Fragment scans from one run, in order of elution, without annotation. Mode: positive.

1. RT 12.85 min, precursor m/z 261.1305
Product m/z = 261.1301 175.1086 160.1236 96.0801 163.0861 183.0885 97.0596 152.1024 188.1205 148.0891 215.1310
rel. int. = 100 9 7 7 6 6 6 6 6 5 5

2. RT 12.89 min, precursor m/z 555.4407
Product m/z = 136.0622 487.3766 555.4361 204.1216 488.3749 355.0665 335.2934 285.0171 237.1080 137.0591 470.3437 223.0600 470.3708 235.0468 336.2964 323.1401 353.3198 136.1208
rel. int. = 100 50 24 16 14 12 12 10 7 7 7 6 6 5 5 5 5 5

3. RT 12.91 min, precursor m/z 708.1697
Product m/z = 708.1700 357.0681 301.0611 358.0684 300.0624 356.0729 299.0635 223.0646 355.0722 360.0279 362.0233 361.0243 167.0566 224.0637 285.0107 287.0070 359.0328 225.0574
rel. int. = 100 44 36 31 27 24 23 22 20 18 18 17 13 13 13 13 12 11

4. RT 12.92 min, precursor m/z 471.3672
Product m/z = 471.3638 469.2025 469.2582 311.1472 267.1183 361.1999 111.0814 113.0603 413.2595 251.0853 207.1232 209.0802 224.0983 271.0931 221.1154 197.0843 302.1360 468.3182
rel. int. = 100 19 15 11 10 6 6 6 6 6 5 5 5 5 5 5 5 5

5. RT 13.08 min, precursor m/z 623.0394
Product m/z = 540.0064 558.0084 477.9880 393.9647 455.9878 475.9911 123.0417 413.9836 331.9537 274.9363 310.3170 415.9601 290.9242 351.9589 265.9553 495.9869 327.1795 168.0023
rel. int. = 100 39 36 27 23 22 20 20 19 16 12 12 12 12 11 11 11 11

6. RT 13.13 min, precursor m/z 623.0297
Product m/z = 623.0316 540.0060 477.9877 541.0139 558.0181 475.9943 393.9664 351.9583 331.9558 329.9559 455.9860 621.3930 353.9559 413.9860 457.9775 359.0354 163.0762 339.1388
rel. int. = 100 80 39 23 22 22 15 15 14 12 12 11 11 9 9 8 8 8

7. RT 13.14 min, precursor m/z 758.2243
Product m/z = 299.0601 355.0680 359.0263 239.0921 429.0861 360.0244 503.1092 167.0565 300.0615 281.0512 225.0415 415.0436 417.0356 344.9764 149.0440 416.0346 505.1054 361.0237
rel. int. = 100 49 44 43 39 26 25 25 23 22 21 18 17 14 14 13 12 11

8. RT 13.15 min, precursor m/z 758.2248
Product m/z = 299.0634 359.0286 239.0950 167.0556 415.0377 355.0722 221.0845 503.1059 281.0508 300.0605 429.0929 285.0113 225.0440 301.0526 431.0868 360.0256 356.0655 341.0250
rel. int. = 100 61 41 41 37 25 23 21 20 18 17 17 16 13 12 12 9 9

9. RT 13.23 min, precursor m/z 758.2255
Product m/z = 299.0619 359.0280 239.0938 355.0678 167.0563 300.0613 415.0349 429.0889 503.1058 360.0284 281.0497 301.0607 225.0423 344.9783 341.0167 504.1107 240.0975 416.0370
rel. int. = 100 53 36 34 30 27 27 27 20 19 19 18 18 15 15 13 11 11

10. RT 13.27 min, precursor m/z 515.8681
Product m/z = 133.0862 481.2522 283.1727 177.1157 513.3834 441.3496 238.1183 441.2507 459.4129 435.2224 377.2011 455.3412 289.1519 135.0653 251.1276 514.2217 192.0730 221.1469
rel. int. = 100 57 48 38 31 26 25 25 25 24 24 23 23 22 22 22 21 21

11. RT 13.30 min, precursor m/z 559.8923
Product m/z = 133.0867 166.0900 177.1168 221.1385 377.2146 333.1907 195.1253 232.1310 178.1160 557.4597 188.1018 421.2382 263.1289 439.7567 552.3016 378.2127 485.3811 168.1078
rel. int. = 100 79 76 60 56 41 29 27 26 25 24 24 20 18 17 17 17 16

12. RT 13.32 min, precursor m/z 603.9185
Product m/z = 133.0862 144.0785 177.1134 221.1368 377.2151 166.0922 199.1210 427.2971 188.1076 333.1889 421.2436 311.2473 463.2494 419.2314 157.0858 314.3147 289.1560 540.3289
rel. int. = 100 57 46 42 33 22 21 18 17 16 15 14 14 14 13 13 13 13

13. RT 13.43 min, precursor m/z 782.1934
Product m/z = 782.1908 357.0689 299.0626 356.0725 361.0255 223.0641 355.0699 373.0900 360.0281 358.0688 359.0335 301.0591 286.0108 431.0892 300.0666 225.0475 359.0610 372.1010
rel. int. = 100 46 38 32 28 27 25 25 23 23 22 22 20 19 18 15 14 13

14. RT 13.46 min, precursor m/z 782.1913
Product m/z = 782.1887 301.0599 357.0690 355.0714 361.0233 356.0724 431.0837 372.1009 225.0385 360.0246 285.0078 358.0696 223.0634 299.0644 286.0126 359.0471 362.0174 225.0615
rel. int. = 100 72 68 44 36 31 29 27 26 25 24 23 23 21 19 19 19 18

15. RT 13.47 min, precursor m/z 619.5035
Product m/z = 619.4985 540.0005 266.1722 477.9919 617.5955 376.3219 616.5936 455.9865 558.0212 413.9734 437.9795 212.9409 377.3182 209.0769 617.3574 476.0035 146.0094 504.3906
rel. int. = 100 32 28 23 20 19 18 18 14 13 10 10 9 9 9 9 8 8

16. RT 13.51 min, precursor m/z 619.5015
Product m/z = 619.5012 266.1750 376.3146 540.0057 616.5836 475.9955 415.9760 325.1678 290.9199 478.0034 558.0078 559.4998 413.9675 377.3179 115.0710 503.3069 267.1782 585.3311
rel. int. = 100 45 23 21 14 9 9 7 7 7 7 6 6 6 5 5 5 4

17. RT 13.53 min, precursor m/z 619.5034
Product m/z = 619.4995 376.3237 266.1699 540.0029 616.5863 558.0219 477.9862 475.9939 617.4960 503.2988 479.0009 181.0822 163.1475 107.0857 279.2711 617.3368 333.2047 139.0741
rel. int. = 100 21 16 16 15 10 7 7 5 4 4 4 4 4 4 4 4 4

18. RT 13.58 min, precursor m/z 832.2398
Product m/z = 355.0683 299.0611 239.0942 356.0730 415.0410 167.0569 225.0409 359.0277 149.0451 429.0880 281.0521 285.0100 344.9750 301.0554 357.0738 416.0422 221.0851 240.0925
rel. int. = 100 55 40 30 23 21 18 15 14 13 11 11 10 10 10 10 9 9

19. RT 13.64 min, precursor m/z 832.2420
Product m/z = 355.0691 299.0612 239.0959 356.0708 167.0552 225.0424 415.0344 359.0265 221.0842 357.0685 429.0919 281.0492 300.0642 240.0975 416.0392 149.0439 360.0276 301.0621
rel. int. = 100 64 56 31 29 24 24 21 17 16 16 15 14 13 11 11 11 10

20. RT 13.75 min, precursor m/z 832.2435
Product m/z = 355.0702 299.0617 239.0947 356.0706 167.0553 359.0293 225.0436 415.0362 357.0680 300.0629 285.0094 429.0894 281.0508 221.0843 373.0803 240.0961 301.0604 149.0452
rel. int. = 100 72 51 34 28 28 20 19 18 17 15 14 12 12 11 11 9 9

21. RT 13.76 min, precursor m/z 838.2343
Product m/z = 357.0698 355.0718 299.0607 239.0956 301.0602 356.0707 358.0675 167.0558 300.0627 240.0975 225.0429 241.0935 361.0237 359.0309 417.0349 359.0605 282.0529 360.0269
rel. int. = 100 99 92 59 54 54 42 40 39 37 36 31 29 27 24 20 19 18

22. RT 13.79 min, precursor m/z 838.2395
Product m/z = 357.0679 356.0707 355.0694 239.0954 299.0627 301.0601 167.0567 300.0636 358.0697 241.0931 240.0959 417.0325 359.0295 225.0419 302.0584 359.0674 360.0331 361.0274
rel. int. = 100 80 75 63 61 53 46 40 38 32 30 25 24 24 23 21 20 19

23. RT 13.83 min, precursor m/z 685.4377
Product m/z = 685.4371 197.0776 567.2173 283.1830 175.0422 309.0342 331.1877 304.9504 269.1472 223.0584 360.0533 149.0515 257.1959 327.2690 392.2405 359.0884 217.0948 291.1563
rel. int. = 100 15 10 9 9 9 8 8 8 7 7 7 7 7 7 7 7 7

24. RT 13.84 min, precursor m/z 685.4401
Product m/z = 685.4363 123.0444 409.1885 223.0628 682.2968 291.1218 295.1507 231.1397 337.1285 514.3253 399.2179 415.1588 449.1982 374.3145 567.4503 559.5134 497.2685 238.0874
rel. int. = 100 13 10 9 8 7 7 7 7 7 7 7 7 7 7 7 7 7

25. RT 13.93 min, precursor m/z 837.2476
Product m/z = 355.0682 357.0693 356.0694 299.0599 239.0969 300.0653 301.0561 225.0412 241.0905 359.0298 358.0707 167.0542 361.0267 415.0377 417.0364 285.0081 240.0967 286.0097
rel. int. = 100 81 79 69 61 45 38 36 34 30 28 26 25 25 22 21 20 20

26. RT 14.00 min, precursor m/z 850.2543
Product m/z = 355.0711 359.0292 429.0903 371.0978 299.0650 223.0640 356.0756 167.0527 372.1012 285.0091 445.1236 357.0702 281.0533 430.0892 303.0233 373.1020 240.0972 300.0644
rel. int. = 100 31 27 27 24 24 23 17 15 13 13 13 11 10 9 9 9 8

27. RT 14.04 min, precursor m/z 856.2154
Product m/z = 856.2094 357.0670 299.0583 356.0723 355.0664 373.1039 361.0285 225.0465 431.0854 223.0645 362.0238 430.0957 374.1023 287.0099 360.0301 301.0589 286.0182 371.1214
rel. int. = 100 24 13 12 12 10 7 7 7 6 6 6 5 5 5 4 4 4

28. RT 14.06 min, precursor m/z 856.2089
Product m/z = 856.2089 356.0691 355.0746 371.0977 301.0665 359.0252 357.0727 299.0631 431.0862 361.0209 358.0660 302.0562 360.0136 226.9493 447.1143 300.0619 287.0043 362.0273
rel. int. = 100 16 12 11 9 8 8 8 7 6 6 6 5 5 5 5 4 4

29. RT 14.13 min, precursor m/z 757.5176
Product m/z = 757.5202 216.9218 226.9517 420.8792 218.9253 691.4964 352.8975 755.4587 624.8641 354.8957 755.3337 186.1210 362.9293 420.9173 398.8843 689.5041 308.1547 194.1067
rel. int. = 100 33 32 15 13 13 8 8 8 8 8 7 7 7 6 6 6 6

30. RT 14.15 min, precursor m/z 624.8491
Product m/z = 622.0276 226.9496 216.9238 158.9637 623.0300 540.0045 218.9192 558.0147 477.9883 227.9526 393.9752 352.8978 541.0113 475.9914 294.9380 413.9744 351.9574
rel. int. = 100 25 24 16 14 14 9 6 5 4 4 4 3 3 2 2 2

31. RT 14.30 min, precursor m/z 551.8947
Product m/z = 144.0794 177.1126 133.0877 377.2220 283.1729 155.0717 433.2675 221.1430 417.2274 471.3304 355.1291 465.2656 358.2854 317.1704 376.2943 531.3389 238.9546 550.3230
rel. int. = 100 86 82 59 53 46 42 42 39 39 37 37 36 34 34 34 33 33

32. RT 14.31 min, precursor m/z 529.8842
Product m/z = 133.0875 481.2668 177.1156 144.0731 377.2115 221.1421 173.0098 527.2798 413.0968 525.2910 274.9602 403.2646 317.0615 303.0024 199.1213 510.1840 296.8027 216.9196
rel. int. = 100 84 79 73 59 55 48 48 44 41 40 39 39 37 35 34 33 33

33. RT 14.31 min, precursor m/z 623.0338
Product m/z = 623.0318 540.0071 477.9877 558.0153 393.9698 455.9863 475.9926 541.0067 415.9714 353.9570 413.9742 351.9653 289.9417 245.9374 457.9815 373.9607 478.9891 371.9612
rel. int. = 100 74 28 26 17 13 13 12 9 8 7 5 5 5 4 4 4 4

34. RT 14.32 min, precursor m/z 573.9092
Product m/z = 133.0876 421.2415 177.1090 188.1008 164.9303 507.2680 139.1512 307.0411 402.7905 459.2996 572.0218 249.9718 350.9818 117.0895 223.0671 327.2082 436.8592 254.1523
rel. int. = 100 58 45 41 39 33 33 32 31 30 30 30 29 28 28 28 27 27

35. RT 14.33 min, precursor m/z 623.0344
Product m/z = 540.0046 623.0327 477.9876 393.9728 558.0182 455.9883 475.9900 331.9517 541.0042 415.9704 413.9767 289.9438 351.9644 353.9516 269.9351 287.9490 559.0126 311.9492
rel. int. = 100 97 30 26 25 20 18 14 13 13 11 10 10 5 5 4 4 4

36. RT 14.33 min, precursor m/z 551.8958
Product m/z = 133.0864 177.1116 103.1232 134.0900 549.3361 505.1616 420.0057 221.1371 373.1502 285.1248 530.3606 481.2337 190.8446 260.8808 247.1497 408.9376 307.0145 419.2354
rel. int. = 100 75 66 51 47 45 42 40 40 39 39 37 36 36 35 35 34 34

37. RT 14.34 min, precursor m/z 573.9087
Product m/z = 177.1149 283.1700 569.3088 175.0958 274.0175 534.5226 366.2664 472.1852 546.2788 571.5108 221.1357 144.0756 103.1154 419.2531 548.9034 344.9939 497.0084 133.0609
rel. int. = 100 53 47 36 36 34 31 30 29 29 28 27 26 26 26 25 25 24

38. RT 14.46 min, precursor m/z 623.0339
Product m/z = 540.0053 623.0313 477.9886 393.9691 558.0167 475.9940 455.9859 413.9774 415.9720 331.9541 541.0048 351.9603 457.9835 290.9285 333.9492 329.9586 353.9534 291.9390
rel. int. = 100 90 38 28 22 20 16 16 13 11 10 10 9 7 6 6 6 5

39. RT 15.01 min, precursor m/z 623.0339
Product m/z = 623.0326 540.0067 477.9884 558.0183 475.9929 393.9722 455.9891 413.9747 415.9729 331.9531 541.0079 351.9584 289.9441 291.9366 478.9884 559.0222 290.9265 329.9599
rel. int. = 100 80 35 27 19 18 18 15 14 12 11 10 7 6 6 5 5 5

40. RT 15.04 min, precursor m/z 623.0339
Product m/z = 623.0319 540.0068 477.9872 558.0182 393.9729 475.9934 455.9865 415.9701 413.9762 331.9537 541.0056 351.9592 457.9845 289.9440 333.9504 290.9266 287.9507 329.9543
rel. int. = 100 91 36 33 22 18 16 14 12 12 11 7 6 6 6 6 5 5

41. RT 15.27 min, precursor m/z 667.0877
Product m/z = 622.0298 623.0317 540.0099 477.9926 494.8011 554.8240 419.4239 602.0208 545.1769 555.7662 259.1229 289.9454 608.7237 351.9485 558.0157 625.9245 413.1881 550.8348
rel. int. = 100 19 10 5 3 3 3 3 3 3 3 3 2 2 2 2 2 2

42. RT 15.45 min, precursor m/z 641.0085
Product m/z = 602.0328 473.9194 505.2835 623.6315 445.9520 405.0369 504.8094 426.8000 566.6778 455.9466 458.9134 465.7360 505.9524 231.0624 262.9014 448.8425 394.9011 467.7524
rel. int. = 100 37 32 29 28 27 26 25 25 24 24 24 24 24 23 22 22 22

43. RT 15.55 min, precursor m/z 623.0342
Product m/z = 540.0063 623.0325 477.9901 558.0178 475.9938 455.9892 393.9702 415.9724 413.9767 541.0076 331.9541 351.9602 291.9396 289.9431 457.9844 353.9552 269.9341 478.9893
rel. int. = 100 93 39 31 25 20 18 15 15 12 11 10 6 6 5 5 5 5

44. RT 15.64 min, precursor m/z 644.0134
Product m/z = 644.0140 602.0341 487.8206 534.7135 622.0396 418.9093 368.7818 445.7072 330.8036 502.7310 422.7939 265.9410 530.7008 540.0125 390.8443 563.0324 461.7312 540.1713
rel. int. = 100 16 7 6 6 6 5 5 5 5 5 5 5 5 5 5 5 5

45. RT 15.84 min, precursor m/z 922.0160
Product m/z = 922.0120 715.6445 622.0370 536.8826 301.1396 756.5975 561.7628 762.5171 873.9925 694.7561 677.9634 807.6494 724.4990 774.7666
rel. int. = 100 11 11 7 7 6 6 6 6 5 5 5 5 5

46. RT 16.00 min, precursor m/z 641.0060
Product m/z = 602.0184 602.1533 491.0502 601.9807 541.9839 210.9263 553.7653 482.9268 505.7192 518.7418 555.6857 419.1619 541.9006 266.8145 334.9321 507.6115
rel. int. = 100 24 23 20 19 19 18 18 18 17 17 16 16 16 16 16

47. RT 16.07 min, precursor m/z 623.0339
Product m/z = 623.0279 540.0035 477.9868 558.0150 393.9691 455.9869 475.9920 415.9706 413.9760 541.0055 331.9529 351.9588 289.9415 457.9772 287.9481 329.9557 478.9872 269.9370
rel. int. = 100 98 38 29 22 18 18 14 13 11 9 8 8 5 5 5 4 4

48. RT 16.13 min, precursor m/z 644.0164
Product m/z = 644.0098 602.0250 641.0144 603.0269 477.8453 473.8939 602.1534 638.9892 212.1407 460.9312 481.1391 540.0208 582.0303 373.9895 567.6679 451.7361 595.1894 541.0105
rel. int. = 100 18 6 5 5 4 4 4 4 4 4 4 4 4 4 4 4 3

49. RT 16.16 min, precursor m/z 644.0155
Product m/z = 644.0176 602.0233 341.0294 581.9954 127.9774 556.7043 395.9612 446.8627 601.9011 438.9126 415.9815 476.9808 489.7195 318.9627 524.8185 540.6403
rel. int. = 100 25 9 9 7 6 6 6 6 6 6 6 6 6 5 5

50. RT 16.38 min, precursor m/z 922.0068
Product m/z = 622.0363 602.0334 791.0084 789.9697 775.6243 825.7709 514.1445 303.9615 147.0320 882.8987 742.6552
rel. int. = 100 64 48 45 43 41 39 37 37 36 34

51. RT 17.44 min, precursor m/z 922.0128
Product m/z = 922.0084 197.1302 644.0270 565.9166 564.7835 792.6681 813.8826
rel. int. = 100 5 5 4 4 4 4

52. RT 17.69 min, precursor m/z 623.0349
Product m/z = 623.0315 540.0060 477.9890 558.0169 393.9702 455.9883 475.9927 415.9725 413.9756 541.0099 331.9529 351.9608 289.9434 457.9821 290.9281 269.9386 353.9572 373.9635
rel. int. = 100 94 38 29 22 22 20 14 13 12 10 10 7 7 6 6 6 4

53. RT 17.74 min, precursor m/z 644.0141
Product m/z = 644.0126 602.0389 175.0331 454.8191 568.7262 628.7473 447.8102 317.1460 482.7961
rel. int. = 100 17 8 7 6 6 6 5 5

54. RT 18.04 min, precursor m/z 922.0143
Product m/z = 922.0116 622.0269 459.2059 662.2114 790.0112 303.0433 249.9208 637.6420 355.1227 487.1371 609.8975 591.9886 417.7758 542.6782 204.9260
rel. int. = 100 12 4 4 4 4 4 4 4 4 4 3 3 3 3

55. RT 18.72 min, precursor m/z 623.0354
Product m/z = 623.0308 540.0038 477.9868 558.0157 475.9928 393.9726 455.9865 413.9754 331.9518 541.0070 415.9732 353.9506 457.9838 287.9449 351.9595 289.9412 311.9484 478.9865
rel. int. = 100 96 41 36 20 20 17 17 16 16 11 7 7 7 6 6 6 5

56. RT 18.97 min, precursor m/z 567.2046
Product m/z = 567.2042 282.2832 310.3098 477.2063 311.3136 283.2810 299.3032 181.0847 327.3456 309.3243 478.2069 281.2970 213.1383 299.1320 395.2016 450.0163 521.1939 565.3166
rel. int. = 100 59 47 26 26 19 18 16 16 14 14 11 9 8 8 8 7 7

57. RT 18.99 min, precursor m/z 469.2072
Product m/z = 469.2039 309.1356 183.0064 187.1533 233.0569 207.1338 193.0868 198.9660 195.1059 161.0303 415.7665 171.0095 245.1286 333.2370 355.0855 423.1981 355.1530 420.8756
rel. int. = 100 11 8 8 7 7 6 6 6 6 6 6 6 6 6 6 6 6

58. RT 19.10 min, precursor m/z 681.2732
Product m/z = 681.2751 591.2733 115.0805 635.2719 589.2551 237.1083 144.0713 545.2681 592.2802 349.1336 551.3176 216.1786 163.0764 679.4467 133.0817 229.0584 554.0312 191.0972
rel. int. = 100 19 11 10 8 7 7 6 6 6 6 5 5 5 5 5 5 5

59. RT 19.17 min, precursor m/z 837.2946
Product m/z = 837.2909 747.2979 237.1176 547.4771 251.1306 333.0225 533.2094 515.2963 601.0803 754.3184 145.0827 355.1412 355.0708 665.3119 667.2125 747.2375 115.0774 391.1635
rel. int. = 100 16 10 10 9 8 8 8 8 8 8 7 7 7 7 7 7 7

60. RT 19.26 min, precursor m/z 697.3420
Product m/z = 697.3398 349.0798 253.1045 365.1559 125.0216 695.3908 449.2611 251.0232 316.2375 678.7809 292.1993 681.0031 473.2299 147.1153 680.4480 167.0379 694.2177 272.9953
rel. int. = 100 8 7 6 6 6 6 5 5 5 5 5 5 5 5 5 5 5

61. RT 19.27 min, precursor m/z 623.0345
Product m/z = 540.0055 623.0325 477.9894 558.0163 393.9733 475.9920 413.9766 415.9734 455.9899 289.9430 541.0054 331.9544 373.9640 493.9976 269.9357 457.9840 351.9599 333.9483
rel. int. = 100 98 38 34 24 22 18 16 14 12 12 11 7 7 7 6 6 6

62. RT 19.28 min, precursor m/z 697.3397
Product m/z = 697.3389 209.0756 181.0817 651.3206 191.0698 379.1726 193.0847 362.2405 640.3348 176.9852 694.4676 185.0956 598.1852 251.1199 403.2789 195.0580 123.0437 337.1177
rel. int. = 100 24 17 13 10 10 10 9 9 8 8 8 8 8 8 7 7 7

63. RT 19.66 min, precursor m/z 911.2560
Product m/z = 554.0079 103.0779 909.5687 555.0106 234.1812 459.3642 173.0748 907.6837 251.0894 97.1049 345.9782 909.6510 403.3219 225.1145 462.0146 781.5737 895.0699 643.0721
rel. int. = 100 14 11 11 11 10 10 9 9 9 9 9 8 8 8 8 8 7

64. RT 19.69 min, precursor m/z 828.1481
Product m/z = 828.1495 556.0046 259.1146 265.1143 311.1470 554.0140 170.1007 198.1201 331.1896 357.1448 121.1001 123.0307 551.2850 166.1321 768.4423 825.3686 164.8131 155.0271
rel. int. = 100 11 9 8 8 7 7 6 6 5 5 5 5 5 5 5 5 5

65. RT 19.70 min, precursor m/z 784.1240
Product m/z = 784.1244 286.1626 229.1064 141.0518 127.0709 287.1608 214.1164 215.1100 186.0794 634.2910 197.0732 334.9842 219.0320 453.2044 554.0107 277.1352 276.1176 340.2210
rel. int. = 100 15 15 12 11 9 8 8 7 6 6 6 6 6 5 5 5 5

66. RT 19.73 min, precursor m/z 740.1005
Product m/z = 740.0975 185.0750 141.0507 242.1358 138.0913 691.5102 472.2731 191.0369 674.5143 233.0914 428.2493 169.0804 307.1715 143.0708 221.1146 687.7049 137.0600 165.0577
rel. int. = 100 23 17 16 13 11 11 10 10 10 9 8 8 8 8 8 8 8

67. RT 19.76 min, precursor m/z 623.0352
Product m/z = 623.0303 540.0076 477.9861 558.0153 475.9961 455.9885 393.9722 415.9730 413.9778 351.9674 541.0065 331.9592 352.9411 289.9421 373.9622 311.9414 371.9697 291.9433
rel. int. = 100 78 34 32 23 19 17 14 14 11 10 8 6 6 5 5 4 4

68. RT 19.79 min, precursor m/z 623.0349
Product m/z = 623.0311 540.0061 477.9883 558.0142 475.9935 393.9711 455.9833 415.9728 541.0085 331.9536 413.9750 289.9430 245.9388 373.9620 329.9572 290.9261 287.9525 351.9593
rel. int. = 100 69 32 29 19 17 15 13 13 13 11 7 6 6 6 5 5 5

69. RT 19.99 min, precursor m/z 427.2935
Product m/z = 425.2867 427.2924 298.1653 193.0820 280.1553 382.2336 231.0576 336.3385 289.1485 325.1769 113.1085 153.1003 181.0957 300.1833 425.2058 205.0865 233.0475 150.1313
rel. int. = 100 40 24 16 11 9 8 7 7 7 7 7 7 7 7 6 6 6

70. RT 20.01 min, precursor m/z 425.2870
Product m/z = 425.2877 378.2351 423.1224 124.0847 395.2070 151.1425 211.1644 298.1589 163.0704 139.1070 193.1253 171.0487 408.3670 167.1066 191.0334 248.1353 363.2657 420.1049
rel. int. = 100 7 7 6 6 6 6 6 6 5 5 5 5 5 5 5 5 5

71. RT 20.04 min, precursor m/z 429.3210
Product m/z = 429.3182 427.3007 158.9640 226.9478 167.0983 368.2550 383.2418 107.0866 382.2342 298.1655 426.4069 311.2937 295.0903 410.2964 128.0662 271.1114 221.1125 175.0307
rel. int. = 100 16 9 7 6 6 6 6 5 5 5 5 4 4 4 4 4 4

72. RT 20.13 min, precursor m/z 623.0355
Product m/z = 623.0328 540.0074 226.9504 216.9225 477.9877 475.9904 558.0229 393.9667 455.9843 457.9868 415.9707 351.9749 331.9521 158.9639 541.0040 413.9785 621.4116 292.9213
rel. int. = 100 98 37 34 33 31 24 23 20 19 18 13 12 12 12 11 10 10

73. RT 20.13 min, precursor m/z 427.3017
Product m/z = 427.3042 158.9617 298.1653 207.0987 382.2384 176.0688 233.0505 251.0287 425.2824 167.1028 270.1721 237.1230 279.1169 265.1471 239.0934 233.0185 289.1589 263.1979
rel. int. = 100 17 15 10 7 7 7 7 6 6 6 6 5 5 5 5 5 5

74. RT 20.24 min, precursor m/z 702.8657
Product m/z = 226.9518 158.9644 362.9211 294.9378 216.9218 430.9138 363.9236
rel. int. = 100 22 10 4 3 3 2

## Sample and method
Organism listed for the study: Colostethus panamansis
Mass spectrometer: maXis
Medium: R2A broth
Setting: ventral skin
Extract: ethyl acetate
Study: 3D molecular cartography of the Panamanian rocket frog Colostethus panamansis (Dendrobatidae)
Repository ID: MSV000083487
